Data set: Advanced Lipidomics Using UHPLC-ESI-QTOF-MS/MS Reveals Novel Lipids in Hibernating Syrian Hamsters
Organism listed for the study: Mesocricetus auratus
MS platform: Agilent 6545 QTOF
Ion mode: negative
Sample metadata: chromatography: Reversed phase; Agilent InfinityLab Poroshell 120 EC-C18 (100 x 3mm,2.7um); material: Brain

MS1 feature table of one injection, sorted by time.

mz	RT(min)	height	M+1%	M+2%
805.579	8.77	1.8e4	-	-
802.604	8.77	1.2e4	-	-
862.607	8.80	4.8e3	54	-
599.500	8.92	3.4e4	37	-
572.481	8.92	1.5e4	-	-
596.527	8.93	1.6e5	35	7
536.504	8.94	9.5e3	-	-
622.520	8.94	7.4e3	39	-
573.484	8.94	5.0e3	-	-
574.480	8.94	5.3e3	32	-
85.008	8.94	4.4e3	-	-
650.497	8.94	1.2e4	-	-
651.500	8.96	4.4e3	-	-
872.618	8.99	7.5e3	28	-
953.618	9.00	6.5e3	51	19
871.615	9.01	1.6e4	-	-
789.613	9.02	1.1e5	45	-
792.577	9.09	1.6e5	-	-
794.582	9.11	1.7e4	-	-
874.579	9.11	2.7e4	46	-
957.584	9.12	4.2e3	30	-
793.580	9.12	7.3e4	-	-
956.581	9.14	8.2e3	-	-
789.548	9.22	6.4e3	-	-
788.544	9.24	1.4e4	-	-
395.389	9.24	4.3e3	-	-
789.585	9.28	4.8e3	-	-
762.565	9.29	4.4e3	45	41
786.610	9.32	2.7e4	46	13
726.588	9.32	5.7e3	57	-
648.535	9.34	8.9e3	39	-
677.516	9.35	6.6e3	23	5
562.520	9.36	2.8e4	33	-
625.516	9.36	2.0e4	41	-
676.513	9.36	1.5e4	-	-
598.496	9.36	1.4e4	41	34
623.546	9.36	2.1e5	22	4
622.543	9.38	5.7e5	-	-
818.593	9.40	2.3e5	49	12
900.595	9.40	3.4e4	-	-
